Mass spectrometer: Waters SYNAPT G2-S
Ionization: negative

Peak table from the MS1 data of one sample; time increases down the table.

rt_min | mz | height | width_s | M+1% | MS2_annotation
2.20 | 347.112 | 2.8e3 | 12 | - |
2.28 | 245.010 | 1.8e5 | 22 | - |
2.28 | 371.093 | 1.1e5 | 17 | 15 |
2.28 | 369.023 | 6.4e4 | 12 | - |
2.28 | 369.077 | 4.0e4 | 21 | - |
2.28 | 415.154 | 3.2e4 | 26 | 20 |
2.28 | 203.000 | 2.6e4 | 22 | 7 |
2.28 | 393.074 | 1.0e4 | 21 | 18 |
2.28 | 160.039 | 9.3e3 | 24 | - |
2.28 | 261.085 | 9.3e3 | 17 | - |
2.28 | 383.092 | 7.0e3 | 26 | - |
2.28 | 165.055 | 6.6e3 | 17 | - |
2.28 | 399.122 | 4.7e3 | 36 | - |
2.28 | 355.098 | 4.0e3 | 24 | - |
2.28 | 429.131 | 3.9e3 | 21 | - |
2.28 | 331.135 | 3.4e3 | 42 | - |
2.28 | 285.130 | 2.7e3 | 34 | - |
2.34 | 212.002 | 7.1e6 | 17 | - |
2.34 | 275.020 | 2.3e5 | 17 | - |
2.34 | 218.995 | 1.1e5 | 17 | - | C7H7O6S-
2.34 | 242.994 | 2.4e4 | 17 | - |
2.34 | 195.065 | 5.9e3 | 17 | - |
2.34 | 332.113 | 3.3e3 | 21 | - |
2.42 | 178.050 | 2.3e6 | 21 | 8 | C9H8NO3-
2.42 | 263.101 | 8.2e5 | 16 | - | Phenylacetylglutamine, C13H16N2O4 [M-H]-
2.42 | 383.038 | 2.1e5 | 16 | 15 |
2.42 | 145.061 | 2.0e5 | 12 | - |
2.42 | 233.010 | 5.3e4 | 21 | - |
2.42 | 405.206 | 3.1e4 | 17 | 22 |
2.42 | 127.051 | 1.9e4 | 21 | - |
2.42 | 403.154 | 1.3e4 | 50 | 18 |
2.42 | 361.109 | 8.9e3 | 29 | - |
2.42 | 217.106 | 8.9e3 | 16 | - |
2.42 | 162.055 | 7.4e3 | 24 | - |
2.42 | 443.184 | 6.4e3 | 33 | 23 |
2.42 | 210.075 | 6.2e3 | 16 | - |
2.42 | 306.098 | 5.6e3 | 29 | - |
2.42 | 128.035 | 5.4e3 | 16 | - |
2.42 | 303.083 | 4.8e3 | 24 | - |
2.42 | 305.102 | 4.1e3 | 21 | - |
2.42 | 381.135 | 2.5e3 | 29 | - |
2.48 | 287.020 | 1.4e6 | 12 | - |
2.48 | 373.108 | 8.8e4 | 12 | - |
2.48 | 241.117 | 8.6e4 | 17 | - |
2.48 | 401.175 | 4.1e4 | 25 | 18 |
2.48 | 357.114 | 3.9e4 | 17 | 18 |
2.48 | 371.129 | 3.3e4 | 16 | - |
2.48 | 367.098 | 2.0e4 | 21 | - |
2.48 | 395.089 | 1.5e4 | 12 | - |
2.48 | 399.159 | 1.4e4 | 20 | 22 |
2.48 | 335.130 | 1.1e4 | 21 | - |
2.48 | 419.185 | 8.0e3 | 17 | 22 |
2.48 | 197.081 | 7.9e3 | 21 | - |
2.48 | 153.091 | 2.8e3 | 24 | - |
2.54 | 259.116 | 1.2e4 | 16 | - |
2.54 | 429.205 | 6.5e3 | 25 | - |
2.54 | 215.127 | 4.4e3 | 24 | - |
2.54 | 181.086 | 4.4e3 | 29 | - |
2.54 | 131.036 | 4.3e3 | 16 | - |
2.54 | 320.113 | 3.4e3 | 46 | - |
2.54 | 281.098 | 3.4e3 | 29 | - |
2.54 | 318.097 | 2.9e3 | 16 | - |
2.62 | 193.034 | 4.4e4 | 17 | - |
2.62 | 299.074 | 2.3e4 | 16 | - |
2.62 | 455.147 | 1.2e4 | 17 | - |
2.62 | 215.091 | 9.4e3 | 17 | - |
2.62 | 468.179 | 7.6e3 | 20 | - |
2.62 | 179.069 | 2.6e3 | 20 | - |
2.68 | 245.047 | 1.1e5 | 20 | - |
2.68 | 201.112 | 5.8e4 | 17 | - | C10H17O4-
2.68 | 341.120 | 2.7e4 | 20 | - |
2.68 | 343.135 | 2.7e4 | 13 | 16 |
2.68 | 130.087 | 1.2e4 | 17 | - |
2.68 | 199.096 | 1.1e4 | 29 | - |
2.68 | 347.130 | 9.6e3 | 33 | - |
2.68 | 447.216 | 6.1e3 | 29 | - |
2.68 | 218.995 | 5.3e3 | 22 | - |
2.68 | 405.170 | 5.0e3 | 32 | - |
2.68 | 225.111 | 4.9e3 | 17 | - |
2.68 | 335.148 | 4.0e3 | 32 | - |
2.68 | 465.190 | 3.7e3 | 45 | - |
2.68 | 369.112 | 3.7e3 | 25 | - |
2.68 | 429.169 | 2.9e3 | 37 | - |
2.68 | 183.102 | 2.7e3 | 29 | - |
2.68 | 351.143 | 2.6e3 | 42 | - |
2.76 | 203.001 | 9.0e5 | 29 | - | C7H7O5S-
2.76 | 345.151 | 1.1e5 | 12 | 14 |
2.76 | 350.083 | 9.5e4 | 17 | 16 |
2.76 | 123.045 | 9.2e4 | 22 | - |
2.76 | 331.118 | 7.9e4 | 17 | - |
2.76 | 157.086 | 1.1e4 | 20 | - |
2.76 | 349.145 | 8.3e3 | 17 | - |
2.76 | 333.116 | 5.2e3 | 24 | - |
2.76 | 308.113 | 4.3e3 | 29 | - |
2.76 | 421.165 | 4.0e3 | 29 | - |
2.76 | 363.124 | 3.8e3 | 17 | - |
2.76 | 372.065 | 2.7e3 | 17 | - |
2.90 | 187.007 | 6.2e6 | 15 | - | C7H7O4S-
2.90 | 107.050 | 5.5e5 | 15 | - |
2.90 | 173.081 | 7.1e3 | 29 | - |
